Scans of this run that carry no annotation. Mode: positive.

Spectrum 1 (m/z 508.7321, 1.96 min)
tall (>30%) | 339.2958	367.2808	367.3008	368.2841	449.2201	491.3025
medium (5-30%) | 104.1037	184.0810	202.1032

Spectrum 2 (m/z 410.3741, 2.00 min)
tall (>30%) | 410.3747
medium (5-30%) | 59.0634	351.2465	393.2042
short (<5%) | 132.1320	132.1393	335.2927	351.2102	352.1896	357.2776	392.2588	393.2784	393.3078

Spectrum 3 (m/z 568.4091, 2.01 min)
tall (>30%) | 510.3571
medium (5-30%) | 184.0730	492.3466	568.4119

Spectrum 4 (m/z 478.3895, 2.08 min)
tall (>30%) | 88.1126	344.1982	478.3920
medium (5-30%) | 343.1837	377.1580	418.2248	437.3152
short (<5%) | 102.1339	460.2589	461.3679

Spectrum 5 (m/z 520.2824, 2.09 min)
tall (>30%) | 447.1884	503.2547
medium (5-30%) | 313.1228	400.2116
short (<5%) | 283.1096	313.1093	369.1809

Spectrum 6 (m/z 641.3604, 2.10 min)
tall (>30%) | 111.0912	641.3604
medium (5-30%) | 565.4867
short (<5%) | 59.0631	565.5118	581.1517	581.1761	581.2212	581.2468	583.5015	583.5232

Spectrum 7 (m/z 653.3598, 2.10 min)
tall (>30%) | 123.0908	653.3657
medium (5-30%) | 184.0722	374.2984	375.2310	541.1526	571.2379	597.2470
short (<5%) | 255.2192	369.1733	375.3058	531.2834	609.2396	635.4044

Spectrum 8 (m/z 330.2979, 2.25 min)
tall (>30%) | 91.0555	149.0230	205.0854	313.1445	330.3021
medium (5-30%) | 74.0608	239.0699	312.3289	313.2726
short (<5%) | 98.9869	257.2582	263.2335	264.2601	274.1795	281.2464	295.1868

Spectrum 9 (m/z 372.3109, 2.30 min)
tall (>30%) | 245.2278	263.2355	337.2738	355.2844
medium (5-30%) | 67.0558	81.0692	95.0858	109.1011	121.1011	123.1177	133.1003	135.1164	141.1251	147.1148	155.1435	175.1463	179.1777	355.1067
short (<5%) | 83.0844	93.0712	119.0849	137.1351	161.1417	163.1494	165.1626	265.2484	301.2856	355.3241

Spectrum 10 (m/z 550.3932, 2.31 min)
tall (>30%) | 184.0739	533.2838	550.3879
medium (5-30%) | 119.0843	133.0634	237.1646	279.1236	309.1349	413.1995
short (<5%) | 120.0891	263.1219	297.1427	399.2067	532.3631

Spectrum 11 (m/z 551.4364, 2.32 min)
tall (>30%) | 295.1936	534.2869	551.4381
medium (5-30%) | 119.0858	120.0876	184.0706	238.1592	310.1482	491.1387	491.1575
short (<5%) | 133.0611	184.0824	185.0765	309.1427	400.1983	491.2701	491.2998	533.2687	533.3949

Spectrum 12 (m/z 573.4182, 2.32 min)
tall (>30%) | 573.4172
medium (5-30%) | 317.1907	453.1868
short (<5%) | 217.0459	261.0420	295.1892	295.2819	311.2671	513.1288	513.2385	513.3024	514.3056	515.3238	555.3522

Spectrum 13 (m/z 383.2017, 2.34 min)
tall (>30%) | 301.1402	383.2051
medium (5-30%) | 119.0851	301.2073
short (<5%) | 81.0737	83.0471	104.9890	147.1169	157.1001	211.0588	323.1732	323.2011	327.1338	365.3319

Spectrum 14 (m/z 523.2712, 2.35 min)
tall (>30%) | 523.2728
medium (5-30%) | 59.0621
short (<5%) | 184.0793	211.0932	235.1368	335.2500	365.1586	403.1672	463.1968	463.3003

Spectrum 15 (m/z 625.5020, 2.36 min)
tall (>30%) | 625.5006
short (<5%) | 59.0612	104.1073	184.0752	197.0747	347.2077	484.3621	565.4360	623.5125

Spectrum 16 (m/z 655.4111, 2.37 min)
tall (>30%) | 301.1384	579.5118	597.5154	655.4147
medium (5-30%) | 59.0628	125.1135	226.1817	301.2125	337.1786	377.2519	377.2778	377.3161	526.2684	582.2411	595.1841	597.5477	599.2612	637.3205	638.3143	653.4657
short (<5%) | 88.1226	163.1104	285.1247	336.3272	377.1921	579.5465

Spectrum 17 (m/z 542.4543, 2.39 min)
tall (>30%) | 542.4525
medium (5-30%) | 327.2029	328.2068	329.2064	525.4231
short (<5%) | 89.0592	133.0857	134.0901	135.0893	177.1110	178.1183	179.1144	223.1484	264.1360	284.1913	311.1949

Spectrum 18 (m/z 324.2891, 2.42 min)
tall (>30%) | 149.0231	205.0867	279.1582	324.2881
medium (5-30%) | 121.0353	223.1008	239.1322	282.1748	289.1655	307.2699
short (<5%) | 201.0482

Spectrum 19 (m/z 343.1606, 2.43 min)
tall (>30%) | 302.1440
medium (5-30%) | 163.0766	233.2334	301.1389	301.1717	326.3181
short (<5%) | 88.1089	91.0512	105.0342	105.0698	240.2313	251.2425	284.1482	325.2184	325.3080	326.3028

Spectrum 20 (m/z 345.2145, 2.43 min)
tall (>30%) | 285.1681	328.0831
medium (5-30%) | 230.1109	234.0403	262.9808	285.2151	309.2468	328.0006	328.0202	328.1560
short (<5%) | 59.0659	88.0774	215.0352	227.0625	229.1046	231.1676

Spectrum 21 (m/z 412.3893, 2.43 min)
tall (>30%) | 59.0615	376.3174	412.3843
medium (5-30%) | 227.1249	328.0810	352.2238	371.1516	394.3610
short (<5%) | 165.0900	261.2248	352.0504	394.3712	395.2512

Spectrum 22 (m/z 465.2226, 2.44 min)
tall (>30%) | 220.1255	235.1491	331.1473	345.2204
medium (5-30%) | 59.0645	223.1445	225.0717	237.1673	251.1297	281.1165	299.1234	301.1335	313.1310	347.3012	361.2014	405.1830	405.2205	405.2953
short (<5%) | 88.1145	111.0900	197.0730	205.0957	208.1280	301.1617	404.2063	405.3294	424.3169

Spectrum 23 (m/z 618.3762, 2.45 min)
tall (>30%) | 88.1142	319.1864	321.2156	336.1827	379.2077	425.2135	471.2646	477.3548	558.2898	569.3738	577.4463	577.4756
medium (5-30%) | 254.1998	301.1887	318.2255	329.1787	351.2159	369.2154	400.1966	411.2332	443.2752	455.3288	455.3800	522.2791	541.3734	557.2108	558.2765	601.3741

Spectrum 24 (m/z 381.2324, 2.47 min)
tall (>30%) | 321.2108
medium (5-30%) | 289.2522	381.2311
short (<5%) | 322.2136

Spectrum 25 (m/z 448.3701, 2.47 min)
tall (>30%) | 59.0621	306.2357	361.2088	367.3212	388.2340	388.2463	413.2759
medium (5-30%) | 133.0712	149.0193	157.1061	170.1239	184.0781	250.1751	297.1287	306.2185	306.2518	321.2096	321.2245	327.2785	347.2138	387.2302	406.2332	407.2508	407.3249	430.3649	431.3024	431.3449
short (<5%) | 413.3475

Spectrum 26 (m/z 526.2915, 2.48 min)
tall (>30%) | 465.2346	526.2874
short (<5%) | 167.9809	184.0721	327.2020	354.2559	508.3748

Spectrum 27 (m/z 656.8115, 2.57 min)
tall (>30%) | 583.2480	637.3051	639.3119
medium (5-30%) | 525.1805	527.1823	581.2420	582.2446	640.3137	654.3301	656.8082
short (<5%) | 526.1788	638.3079

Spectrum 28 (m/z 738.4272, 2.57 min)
tall (>30%) | 637.3042	738.4189
medium (5-30%) | 102.1283	581.2433
short (<5%) | 102.0912	525.1848

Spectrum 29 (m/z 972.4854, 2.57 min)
tall (>30%) | 637.3033	654.3306
medium (5-30%) | 581.2421	638.3119	972.4791
short (<5%) | 525.1803	655.3348

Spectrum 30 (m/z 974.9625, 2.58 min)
tall (>30%) | 637.3042	659.2863	974.9584
medium (5-30%) | 581.2429	638.3098	639.3093	654.3306	660.2864
short (<5%) | 655.3338	966.4471

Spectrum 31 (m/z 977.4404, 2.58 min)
tall (>30%) | 659.2862	977.4360
medium (5-30%) | 660.2858

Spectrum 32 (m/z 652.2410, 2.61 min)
tall (>30%) | 635.2869
medium (5-30%) | 184.0727	317.2086	617.4401	637.3059
short (<5%) | 299.1983	333.1991	374.3116	635.3813

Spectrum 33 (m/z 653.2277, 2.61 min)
tall (>30%) | 581.2435	637.3011
medium (5-30%) | 525.1943	597.2502	635.2771	636.2907
short (<5%) | 184.0722	320.2296	541.1735

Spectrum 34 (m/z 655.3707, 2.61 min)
tall (>30%) | 582.2470	638.3096
medium (5-30%) | 525.1815	526.1850	581.2444	637.3066
short (<5%) | 337.0253	393.0885

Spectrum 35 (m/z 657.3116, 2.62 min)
tall (>30%) | 640.3165
medium (5-30%) | 528.1888	581.2426	583.2507	584.2533	637.3035	638.3087	639.3087
short (<5%) | 527.1862	582.2512

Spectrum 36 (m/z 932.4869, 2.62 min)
tall (>30%) | 637.3079	654.3335
medium (5-30%) | 581.2440	932.4828

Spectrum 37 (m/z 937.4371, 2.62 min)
tall (>30%) | 301.1413	659.2869	937.4429

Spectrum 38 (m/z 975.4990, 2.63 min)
tall (>30%) | 637.3077	638.3115	659.2898	660.2929
medium (5-30%) | 581.2440	582.2470	639.3162	654.3346	655.3358	966.9491

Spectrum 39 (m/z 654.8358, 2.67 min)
tall (>30%) | 581.2424	637.3046	638.3099
medium (5-30%) | 337.0243	393.0869	525.1806	526.1841	582.2472
short (<5%) | 469.1179	654.8317

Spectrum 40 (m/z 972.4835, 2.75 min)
tall (>30%) | 637.3057
medium (5-30%) | 581.2458	638.3074	654.3340	972.4800

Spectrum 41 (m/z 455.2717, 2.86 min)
tall (>30%) | 321.2102	455.2700
medium (5-30%) | 395.2460

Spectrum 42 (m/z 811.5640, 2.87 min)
tall (>30%) | 455.2678	811.5596
medium (5-30%) | 321.2103	395.2449	751.5400	794.4084
short (<5%) | 419.2514	659.4773	659.5095	677.5090	719.5206

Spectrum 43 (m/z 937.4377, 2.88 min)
tall (>30%) | 301.1410	659.2851	937.4354

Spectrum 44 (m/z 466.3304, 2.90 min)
tall (>30%) | 466.3328
medium (5-30%) | 294.3203	312.3228	406.2575	448.3307	449.3896
short (<5%) | 88.1160	239.1580	294.2978	294.3368	347.2303	351.2911	413.2235	425.2991	431.2496	449.1133

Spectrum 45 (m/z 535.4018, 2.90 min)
tall (>30%) | 535.4014
medium (5-30%) | 133.0856	526.8859
short (<5%) | 59.0618	89.0601	97.0676	99.1197	117.0953	175.1023	177.1124	195.1299	221.1390	256.9794	357.3392	393.3486	403.2170	406.2439	406.2632	414.7700	434.1615	440.1240	475.2900	477.2588	518.3613	518.3960

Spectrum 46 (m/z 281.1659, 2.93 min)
tall (>30%) | 149.0228	150.0271	151.0278
medium (5-30%) | 206.0891	207.0906	281.1644
short (<5%) | 121.0309	122.0303	205.0860

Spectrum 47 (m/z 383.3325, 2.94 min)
tall (>30%) | 301.1408	383.3300
medium (5-30%) | 365.3212
short (<5%) | 95.0859	157.1019	291.2684	300.1816

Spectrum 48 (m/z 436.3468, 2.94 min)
tall (>30%) | 149.0237	167.0338	195.1225	223.1143	321.2158	335.2225	377.1229	391.2918
medium (5-30%) | 73.0331	89.0604	119.0882	205.1071	217.0513	261.0411	275.1603	353.1910	373.3530	377.1419	388.2126	391.2765	395.1007	401.3478	419.2351	419.2669	419.3088	419.3340	419.3556	419.3782

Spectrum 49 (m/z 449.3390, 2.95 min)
tall (>30%) | 59.0619	449.3411
short (<5%) | 159.1188	363.2977	363.3157	386.3477	389.3453

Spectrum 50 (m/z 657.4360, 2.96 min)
tall (>30%) | 301.1400	379.2822
medium (5-30%) | 339.1913	640.3076	640.3305
short (<5%) | 321.1825	357.2050	537.2621	583.2398	584.2438	584.2654

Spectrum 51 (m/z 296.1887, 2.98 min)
tall (>30%) | 149.0232
medium (5-30%) | 205.0842	279.1596

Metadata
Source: Homo sapiens
This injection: treatment: BSA-oleate; strain: HuH-7_Lok; medium: delipidated serum DMEM; genotype: PNPLA3 wild type overexpression; material: HuH-7_Lok liver cell line cells; dose: 200 µM oleate for 24 h
Study: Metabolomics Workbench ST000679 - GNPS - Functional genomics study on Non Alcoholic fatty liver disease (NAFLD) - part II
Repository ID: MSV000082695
